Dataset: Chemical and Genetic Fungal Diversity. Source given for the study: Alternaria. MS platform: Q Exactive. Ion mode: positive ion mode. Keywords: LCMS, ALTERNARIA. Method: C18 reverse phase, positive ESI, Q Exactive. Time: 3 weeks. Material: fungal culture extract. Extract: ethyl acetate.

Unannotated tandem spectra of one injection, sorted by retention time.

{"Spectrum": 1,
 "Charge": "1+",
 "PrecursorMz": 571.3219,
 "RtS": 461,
 "mz": [339.2494, 571.3223, 273.0727, 200.1641, 340.2528],
 "intensity": [100, 26, 18, 17, 10]}

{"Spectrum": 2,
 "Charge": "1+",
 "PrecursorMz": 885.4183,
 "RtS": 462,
 "mz": [608.2526, 609.2546, 649.2784, 650.2811, 626.2623],
 "intensity": [100, 22, 17, 4, 2]}

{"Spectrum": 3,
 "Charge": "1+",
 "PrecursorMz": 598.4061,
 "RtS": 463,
 "mz": [321.2391, 598.4060, 300.1561, 283.1535, 322.1381, 284.1599, 322.2424, 278.1743, 341.1825, 320.2268, 319.2234, 299.1482, 268.1303, 301.1597, 200.1644, 81.0697, 95.0854, 251.0910],
 "intensity": [100, 87, 30, 25, 12, 10, 9, 9, 7, 6, 5, 5, 5, 4, 3, 3, 3, 3]}

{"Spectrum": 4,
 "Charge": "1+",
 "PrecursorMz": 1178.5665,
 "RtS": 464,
 "mz": [603.1506, 901.3997, 604.1539, 669.3273, 391.1041, 577.1716, 902.4030, 282.1456, 374.1009, 284.1613, 559.1605],
 "intensity": [100, 22, 15, 11, 6, 6, 6, 2, 2, 2, 2]}

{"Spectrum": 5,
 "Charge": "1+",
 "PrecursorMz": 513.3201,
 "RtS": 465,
 "mz": [251.0908, 233.0803, 495.3089, 275.1172, 207.1011, 513.3195, 252.0942, 495.2003, 131.0489, 261.1019, 209.0803, 205.0854, 261.0748, 234.0836, 477.2980, 145.0756, 496.3130],
 "intensity": [100, 45, 17, 12, 9, 9, 6, 5, 4, 4, 3, 3, 3, 3, 3, 3, 2]}

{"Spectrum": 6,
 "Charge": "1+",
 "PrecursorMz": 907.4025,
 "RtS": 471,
 "mz": [907.4009, 282.1458, 299.1481, 298.1407, 613.2313, 280.1303, 608.2529, 614.2336, 283.1492, 372.0856, 323.1724, 631.2439, 135.0802, 300.1525, 583.1829, 609.2555, 340.1745, 649.2772],
 "intensity": [100, 47, 22, 21, 21, 9, 8, 5, 4, 4, 3, 3, 2, 2, 2, 1, 1, 1]}

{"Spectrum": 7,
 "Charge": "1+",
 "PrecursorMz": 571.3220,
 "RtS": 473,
 "mz": [339.2495, 571.3222, 273.0728, 354.2054, 340.2528, 200.1642, 262.1795],
 "intensity": [100, 24, 18, 10, 9, 8, 4]}

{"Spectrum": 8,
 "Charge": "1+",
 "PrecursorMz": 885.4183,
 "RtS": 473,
 "mz": [608.2527, 609.2547, 649.2786, 650.2816, 626.2623],
 "intensity": [100, 24, 21, 5, 2]}

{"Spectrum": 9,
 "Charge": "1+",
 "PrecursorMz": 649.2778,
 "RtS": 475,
 "mz": [608.2531, 649.2781, 609.2551, 626.2639, 278.1745],
 "intensity": [100, 21, 19, 3, 2]}

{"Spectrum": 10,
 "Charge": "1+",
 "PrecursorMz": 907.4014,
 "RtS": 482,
 "mz": [907.4006, 282.1458, 299.1480, 613.2311, 298.1405, 280.1302, 608.2525, 283.1491, 614.2344, 372.0858, 631.2422, 323.1721, 300.1524, 583.1827, 609.2551, 389.0877, 340.1747],
 "intensity": [100, 47, 22, 21, 20, 9, 8, 5, 4, 4, 2, 2, 2, 2, 2, 1, 1]}

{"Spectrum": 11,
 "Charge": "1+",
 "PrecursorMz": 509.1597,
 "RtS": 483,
 "mz": [277.0873, 509.1608, 276.0909, 259.0768, 278.0905, 215.0871, 467.3115],
 "intensity": [100, 77, 16, 7, 7, 2, 2]}

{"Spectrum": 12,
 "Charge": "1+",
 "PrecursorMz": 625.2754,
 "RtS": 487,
 "mz": [273.0728, 255.0986, 251.0909, 252.0943, 375.1921, 233.0803, 234.0839, 256.1020, 274.0763, 265.1586, 262.1797, 607.2654, 253.0964, 376.1952, 81.0698, 278.1747, 95.0853, 625.2729],
 "intensity": [100, 88, 54, 37, 33, 14, 10, 6, 6, 5, 5, 5, 4, 4, 4, 4, 4, 3]}

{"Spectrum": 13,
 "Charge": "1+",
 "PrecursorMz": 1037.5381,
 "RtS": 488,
 "mz": [760.3708, 742.3614, 608.2526, 761.3745, 671.3120, 518.2065, 743.3640, 689.3219, 609.2545, 529.1974, 649.2778, 184.0729, 513.1639, 416.1381, 545.1926, 444.1334, 650.2794, 542.2062],
 "intensity": [100, 70, 58, 21, 18, 16, 15, 15, 14, 13, 13, 9, 9, 9, 8, 8, 6, 6]}

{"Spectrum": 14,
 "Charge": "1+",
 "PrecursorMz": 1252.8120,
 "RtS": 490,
 "mz": [568.3687, 483.3162, 352.2218, 370.2322, 253.1539, 681.4510, 184.1327, 271.1645, 569.3726, 794.5347, 300.1908, 324.2271, 484.3198, 156.1378, 187.1073, 306.2781, 682.4543, 385.2431],
 "intensity": [100, 77, 58, 53, 43, 36, 25, 20, 13, 12, 10, 9, 9, 8, 7, 6, 6, 6]}

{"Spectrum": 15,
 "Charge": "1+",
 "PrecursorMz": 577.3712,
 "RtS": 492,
 "mz": [278.1743, 251.0908, 233.0802, 279.1776, 252.0942, 140.0339, 154.0495, 81.0697, 95.0853, 234.0835],
 "intensity": [100, 99, 33, 23, 7, 7, 3, 2, 2, 2]}

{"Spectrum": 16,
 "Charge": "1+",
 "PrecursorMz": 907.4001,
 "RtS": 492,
 "mz": [907.4007, 282.1458, 299.1480, 613.2310, 298.1405, 280.1302, 608.2528, 283.1493, 614.2338, 372.0859, 631.2425, 323.1719, 300.1515, 583.1827, 609.2561, 389.0883, 340.1748, 281.1343],
 "intensity": [100, 50, 24, 23, 22, 10, 8, 5, 4, 4, 3, 3, 2, 2, 2, 1, 1, 1]}

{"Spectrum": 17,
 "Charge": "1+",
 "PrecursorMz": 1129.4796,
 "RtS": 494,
 "mz": [617.2676, 618.2745, 616.2737, 852.3040, 514.1801, 275.1171, 788.2892, 131.0488, 360.1272, 770.2781, 302.1277, 834.2913, 853.3065, 437.0705, 532.1906, 376.1221, 615.2752, 669.2172],
 "intensity": [100, 18, 12, 11, 9, 8, 8, 6, 4, 4, 3, 3, 3, 3, 3, 3, 3, 2]}

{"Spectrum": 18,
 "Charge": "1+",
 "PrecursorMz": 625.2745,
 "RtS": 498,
 "mz": [375.1920, 273.0728, 255.0986, 376.1953, 274.0762, 255.0628, 607.2649, 256.1020, 625.2764],
 "intensity": [100, 100, 47, 13, 6, 6, 4, 4, 3]}

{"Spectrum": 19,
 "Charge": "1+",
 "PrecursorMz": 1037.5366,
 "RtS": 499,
 "mz": [760.3709, 742.3613, 608.2527, 761.3745, 671.3127, 518.2062, 743.3640, 689.3220, 649.2781, 529.1976, 609.2552, 513.1637, 416.1388, 444.1338, 545.1938, 650.2795, 542.2065, 184.0731],
 "intensity": [100, 70, 58, 23, 17, 17, 16, 14, 14, 13, 13, 9, 9, 8, 8, 6, 6, 5]}

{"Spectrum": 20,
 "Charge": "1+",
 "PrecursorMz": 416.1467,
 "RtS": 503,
 "mz": [393.1307, 370.1147, 416.1466, 375.1198, 398.2675, 200.0913, 394.1337, 352.1037, 371.1179, 156.1016, 376.1230, 168.1015, 380.2571, 58.0653, 214.1069, 344.2209, 161.1321, 326.2106],
 "intensity": [100, 71, 43, 39, 19, 18, 12, 9, 7, 6, 5, 5, 4, 3, 3, 3, 3, 2]}

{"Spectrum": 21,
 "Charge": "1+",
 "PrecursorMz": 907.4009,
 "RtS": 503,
 "mz": [907.4005, 282.1457, 299.1479, 298.1404, 613.2309, 280.1301, 608.2526, 283.1492, 614.2336, 372.0857, 631.2426, 323.1720, 583.1830, 300.1522, 609.2563, 340.1747, 389.0874],
 "intensity": [100, 44, 20, 19, 18, 8, 7, 5, 4, 4, 3, 2, 2, 2, 2, 1, 1]}

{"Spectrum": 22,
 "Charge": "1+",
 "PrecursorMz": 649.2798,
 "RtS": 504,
 "mz": [608.2528, 609.2549, 649.2793, 251.0907, 278.1743, 353.2100, 139.0386, 233.0802, 297.1480, 590.2530, 354.2093, 626.2621],
 "intensity": [100, 19, 14, 12, 4, 4, 3, 3, 3, 2, 2, 2]}

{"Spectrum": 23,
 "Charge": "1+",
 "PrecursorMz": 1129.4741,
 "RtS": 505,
 "mz": [617.2675, 618.2753, 616.2737, 852.3040, 514.1800, 275.1170, 788.2889, 131.0488, 360.1272, 302.1276, 770.2781, 437.0707, 834.2921, 376.1219, 615.2751, 532.1909, 669.2176, 145.0756],
 "intensity": [100, 14, 12, 11, 10, 8, 7, 6, 4, 3, 3, 3, 3, 3, 3, 2, 2, 2]}

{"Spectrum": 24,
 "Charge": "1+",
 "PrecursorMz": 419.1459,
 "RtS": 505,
 "mz": [395.1266, 372.1104, 377.1153, 396.1288, 419.1450, 373.1131, 378.1178, 397.1248, 354.0994, 374.1088, 379.1135, 355.1019, 258.0060, 336.0855],
 "intensity": [100, 71, 42, 37, 28, 22, 15, 15, 10, 10, 6, 3, 2, 2]}

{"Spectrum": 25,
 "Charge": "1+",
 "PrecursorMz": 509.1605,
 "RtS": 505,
 "mz": [277.0872, 509.1606, 276.0908, 278.0906, 259.0767, 215.0869],
 "intensity": [100, 73, 14, 8, 7, 3]}

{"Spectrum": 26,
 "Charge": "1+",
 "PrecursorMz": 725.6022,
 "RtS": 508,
 "mz": [725.6027, 354.2052, 308.2938, 306.2783, 216.0650, 307.2815, 309.2991],
 "intensity": [100, 15, 3, 2, 1, 1, 1]}

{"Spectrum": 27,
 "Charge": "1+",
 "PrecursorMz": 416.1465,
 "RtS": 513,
 "mz": [393.1307, 370.1147, 375.1198, 416.1465, 394.1336, 352.1037, 398.2675, 200.0913, 371.1180, 376.1231, 156.1015],
 "intensity": [100, 60, 34, 28, 13, 8, 8, 7, 7, 4, 2]}

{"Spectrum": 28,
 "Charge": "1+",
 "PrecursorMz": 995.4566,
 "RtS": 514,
 "mz": [608.2525, 649.2784, 609.2545, 650.2812, 626.2618],
 "intensity": [100, 24, 18, 5, 2]}

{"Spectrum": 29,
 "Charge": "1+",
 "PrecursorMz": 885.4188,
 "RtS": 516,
 "mz": [608.2526, 609.2546, 649.2783, 650.2810, 626.2621],
 "intensity": [100, 21, 10, 2, 2]}

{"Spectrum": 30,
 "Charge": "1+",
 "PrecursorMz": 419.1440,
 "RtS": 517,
 "mz": [395.1266, 372.1105, 377.1155, 396.1290, 419.1453, 373.1132, 378.1179, 397.1250, 374.1088, 354.0995, 379.1143, 355.1019],
 "intensity": [100, 68, 39, 37, 28, 22, 15, 14, 10, 9, 6, 3]}

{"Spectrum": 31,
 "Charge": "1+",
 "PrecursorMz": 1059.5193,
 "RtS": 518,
 "mz": [1059.5212, 648.2443, 608.2525, 450.2600, 236.0888, 523.1851, 649.2672, 299.1481, 282.1456, 782.3541, 765.3504, 800.3630, 380.2188, 609.2543, 783.3611, 451.2645, 522.1818, 566.1632],
 "intensity": [100, 60, 49, 37, 15, 15, 13, 13, 12, 12, 10, 10, 9, 7, 6, 5, 4, 3]}

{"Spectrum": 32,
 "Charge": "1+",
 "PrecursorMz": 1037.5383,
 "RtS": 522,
 "mz": [760.3708, 742.3612, 608.2527, 761.3742, 671.3122, 518.2062, 743.3640, 649.2781, 689.3220, 609.2546, 529.1974, 184.0730, 416.1379, 513.1641, 444.1337, 545.1933, 650.2797, 542.2058],
 "intensity": [100, 73, 66, 21, 17, 17, 15, 15, 15, 14, 13, 12, 10, 9, 9, 8, 7, 5]}

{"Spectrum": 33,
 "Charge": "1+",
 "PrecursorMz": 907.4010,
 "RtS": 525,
 "mz": [907.4003, 282.1456, 613.2307, 299.1478, 298.1404, 280.1301, 608.2524, 283.1491, 614.2332, 372.0858, 631.2416, 300.1518, 323.1717, 609.2552, 583.1816, 281.1341, 340.1750, 389.0886],
 "intensity": [100, 46, 20, 20, 20, 8, 8, 5, 4, 4, 3, 3, 2, 2, 2, 1, 1, 1]}

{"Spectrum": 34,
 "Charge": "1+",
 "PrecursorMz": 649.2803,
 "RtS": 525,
 "mz": [608.2526, 649.2787, 609.2546],
 "intensity": [100, 23, 19]}

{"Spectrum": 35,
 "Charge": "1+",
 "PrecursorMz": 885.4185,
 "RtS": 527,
 "mz": [608.2524, 609.2545, 649.2781, 650.2808, 626.2618],
 "intensity": [100, 24, 11, 3, 2]}

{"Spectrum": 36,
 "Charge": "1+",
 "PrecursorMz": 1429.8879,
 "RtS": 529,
 "mz": [1429.8831, 1327.8202, 760.4554, 1328.8241, 788.4848, 862.5219, 1225.7501, 901.5704, 658.3873, 562.3548, 1029.6283, 504.3138, 477.3032, 1200.7228, 1411.8721, 462.2677, 1309.8058, 1057.6506],
 "intensity": [100, 11, 4, 3, 3, 3, 3, 3, 3, 2, 2, 2, 2, 2, 1, 1, 1, 1]}

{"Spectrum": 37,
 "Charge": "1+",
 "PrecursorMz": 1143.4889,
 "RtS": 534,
 "mz": [617.2671, 390.1376, 618.2704, 574.2017, 866.3196, 616.2756, 275.1170, 413.1536, 372.1265, 514.1797, 131.0487, 302.1275, 374.1429, 867.3218, 360.1272, 330.1225, 848.3075, 389.1408],
 "intensity": [100, 20, 19, 17, 14, 11, 10, 7, 6, 6, 6, 5, 4, 4, 3, 3, 3, 3]}

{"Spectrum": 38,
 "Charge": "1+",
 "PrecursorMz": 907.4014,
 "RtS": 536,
 "mz": [907.4002, 282.1455, 299.1477, 298.1403, 613.2306, 280.1300, 608.2520, 283.1490, 614.2332, 372.0856, 323.1719, 300.1520, 631.2413, 583.1821, 609.2543, 340.1745, 305.9794, 649.2781],
 "intensity": [100, 47, 22, 21, 20, 9, 8, 5, 5, 4, 3, 3, 2, 2, 2, 2, 2, 1]}

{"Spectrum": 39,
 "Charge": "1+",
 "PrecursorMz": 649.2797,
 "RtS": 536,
 "mz": [608.2526, 649.2786, 609.2545, 626.2623],
 "intensity": [100, 23, 19, 2]}

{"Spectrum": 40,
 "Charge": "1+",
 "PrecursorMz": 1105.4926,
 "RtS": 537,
 "mz": [718.2880, 596.2524, 578.2419, 481.1379, 520.2135, 334.1089, 508.2114, 700.2779, 759.3138, 719.2913, 535.2272, 568.2578, 470.1475, 468.1315, 483.1551, 597.2556, 521.2121, 553.2476],
 "intensity": [100, 80, 28, 22, 19, 17, 15, 15, 15, 14, 14, 14, 13, 11, 10, 9, 9, 9]}

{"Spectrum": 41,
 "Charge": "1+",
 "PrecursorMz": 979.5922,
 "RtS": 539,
 "mz": [979.5924, 608.2522, 699.3527, 537.3018, 609.2541, 649.2780, 306.2781, 700.3564, 650.2810, 817.5398, 365.1039, 575.5010, 538.3057, 307.2814, 421.1299, 95.0853, 347.0936, 81.0696],
 "intensity": [100, 78, 42, 33, 21, 20, 19, 7, 5, 5, 5, 5, 4, 4, 3, 3, 2, 2]}

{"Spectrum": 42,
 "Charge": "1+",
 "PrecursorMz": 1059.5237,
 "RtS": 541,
 "mz": [1059.5215, 648.2440, 608.2524, 450.2599, 236.0887, 523.1852, 649.2632, 299.1482, 282.1456, 800.3631, 765.3491, 782.3521, 380.2185, 609.2545, 451.2641, 783.3594, 522.1826, 613.2314],
 "intensity": [100, 57, 47, 35, 14, 14, 13, 11, 11, 11, 10, 10, 9, 8, 5, 5, 4, 4]}

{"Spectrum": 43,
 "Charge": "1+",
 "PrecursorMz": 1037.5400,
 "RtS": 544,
 "mz": [760.3704, 742.3608, 608.2524, 761.3737, 609.2546, 743.3640, 518.2061, 671.3119, 649.2778, 689.3215, 529.1973, 416.1379, 513.1639, 444.1331, 545.1929, 650.2795, 184.0730, 542.2059],
 "intensity": [100, 74, 64, 22, 16, 16, 15, 15, 15, 14, 12, 9, 9, 8, 7, 6, 5, 5]}

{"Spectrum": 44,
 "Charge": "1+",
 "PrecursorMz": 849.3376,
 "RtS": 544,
 "mz": [617.2676, 849.3394, 618.2701, 616.2724],
 "intensity": [100, 51, 25, 9]}

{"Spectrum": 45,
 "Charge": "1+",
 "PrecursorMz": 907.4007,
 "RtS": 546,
 "mz": [907.4001, 282.1456, 299.1478, 298.1404, 613.2307, 280.1299, 608.2526, 283.1491, 614.2330, 372.0854, 631.2411, 300.1524, 583.1827, 323.1723, 609.2548, 389.0877, 281.1340],
 "intensity": [100, 45, 21, 19, 18, 8, 7, 5, 4, 3, 2, 2, 2, 2, 2, 1, 1]}

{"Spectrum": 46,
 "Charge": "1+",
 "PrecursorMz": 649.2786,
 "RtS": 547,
 "mz": [608.2524, 609.2545, 649.2788],
 "intensity": [100, 18, 17]}

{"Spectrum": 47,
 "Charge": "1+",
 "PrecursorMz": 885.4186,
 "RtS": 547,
 "mz": [608.2522, 609.2543, 649.2780, 650.2805, 626.2621],
 "intensity": [100, 20, 11, 2, 2]}

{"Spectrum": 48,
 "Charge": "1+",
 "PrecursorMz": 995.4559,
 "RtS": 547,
 "mz": [608.2522, 649.2781, 609.2542, 650.2808],
 "intensity": [100, 23, 17, 4]}

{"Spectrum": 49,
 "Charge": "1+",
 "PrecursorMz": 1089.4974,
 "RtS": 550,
 "mz": [702.2928, 481.1398, 718.2879, 596.2526, 743.3198, 703.2960, 578.2418, 499.1516, 592.1845, 334.1085, 468.1316, 429.1093, 498.2289, 759.3139, 470.1470, 700.2799, 482.1439, 522.1638],
 "intensity": [100, 44, 38, 33, 18, 17, 16, 14, 11, 10, 10, 10, 9, 8, 8, 8, 7, 7]}

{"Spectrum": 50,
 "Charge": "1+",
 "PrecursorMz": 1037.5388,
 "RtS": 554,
 "mz": [760.3704, 742.3608, 608.2524, 761.3736, 518.2061, 671.3118, 649.2780, 689.3214, 743.3637, 529.1974, 609.2546, 416.1383, 513.1636, 444.1327, 545.1931, 184.0729, 650.2791, 542.2061],
 "intensity": [100, 74, 62, 19, 16, 16, 15, 14, 13, 13, 11, 9, 9, 8, 7, 6, 6, 5]}

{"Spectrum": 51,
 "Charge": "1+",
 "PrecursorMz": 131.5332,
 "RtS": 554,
 "mz": [111.0200, 97.0093, 88.0040, 86.0962, 112.0177, 89.0017, 70.0455, 98.0070, 115.9631, 100.0135, 63.0777, 65.8898, 120.0248, 115.9558],
 "intensity": [100, 47, 46, 39, 28, 19, 18, 13, 9, 4, 3, 3, 3, 3]}

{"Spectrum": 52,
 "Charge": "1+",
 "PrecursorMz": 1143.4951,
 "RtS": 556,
 "mz": [617.2681, 618.2712, 390.1381, 574.2023, 866.3207, 616.2759, 275.1173, 413.1540, 372.1268, 302.1279, 514.1805, 131.0489, 867.3231, 374.1432, 848.3094, 330.1228, 360.1276, 575.2054],
 "intensity": [100, 19, 18, 15, 15, 12, 9, 7, 6, 5, 5, 5, 4, 4, 3, 3, 3, 3]}

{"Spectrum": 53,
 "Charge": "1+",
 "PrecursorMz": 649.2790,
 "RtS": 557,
 "mz": [608.2526, 649.2785, 609.2546],
 "intensity": [100, 21, 18]}

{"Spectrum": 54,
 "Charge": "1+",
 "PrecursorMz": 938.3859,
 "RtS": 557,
 "mz": [679.2279, 661.2178, 680.2314, 938.3834, 662.2175, 702.2435, 494.2064, 131.0466, 705.4898, 278.1741],
 "intensity": [100, 49, 19, 17, 9, 8, 4, 3, 3, 2]}

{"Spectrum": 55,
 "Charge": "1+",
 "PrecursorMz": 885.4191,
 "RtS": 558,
 "mz": [608.2526, 609.2545, 649.2784, 650.2811, 626.2627],
 "intensity": [100, 25, 11, 3, 2]}

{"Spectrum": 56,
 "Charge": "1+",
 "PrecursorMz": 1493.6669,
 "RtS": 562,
 "mz": [608.2518, 940.3437, 1493.6664, 609.2537, 941.3464, 649.2776, 650.2805, 942.3480, 610.2562],
 "intensity": [100, 58, 43, 33, 32, 24, 8, 3, 3]}

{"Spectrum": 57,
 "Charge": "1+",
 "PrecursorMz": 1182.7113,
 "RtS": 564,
 "mz": [608.2526, 649.2784, 609.2535, 650.2811, 626.2628, 607.2600, 606.2571, 251.0908],
 "intensity": [100, 28, 22, 7, 3, 2, 2, 2]}

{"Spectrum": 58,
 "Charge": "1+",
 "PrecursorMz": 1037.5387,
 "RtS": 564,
 "mz": [760.3704, 742.3608, 608.2525, 761.3738, 743.3640, 671.3120, 689.3212, 518.2059, 649.2781, 529.1976, 609.2545, 444.1330, 416.1380, 513.1640, 545.1930, 650.2797, 542.2062, 546.1995],
 "intensity": [100, 69, 56, 21, 14, 13, 13, 13, 12, 11, 11, 8, 7, 7, 6, 5, 4, 4]}

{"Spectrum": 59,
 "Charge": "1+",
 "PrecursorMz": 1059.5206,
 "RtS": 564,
 "mz": [1059.5217, 648.2445, 608.2526, 450.2603, 523.1856, 649.2643, 236.0889, 800.3642, 282.1458, 765.3497, 782.3544, 299.1481, 567.2993, 380.2187, 609.2546, 783.3595, 451.2640, 673.3389],
 "intensity": [100, 52, 41, 32, 12, 12, 12, 12, 10, 9, 9, 8, 8, 7, 6, 5, 5, 5]}

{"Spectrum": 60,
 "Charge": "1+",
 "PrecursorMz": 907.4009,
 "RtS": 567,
 "mz": [907.4003, 282.1456, 299.1478, 613.2306, 298.1403, 280.1300, 608.2520, 283.1490, 614.2330, 372.0856, 631.2411, 300.1521, 323.1718, 583.1833, 609.2539, 340.1743, 649.2761, 281.1342],
 "intensity": [100, 46, 21, 20, 20, 9, 8, 5, 5, 4, 3, 2, 2, 2, 2, 1, 1, 1]}
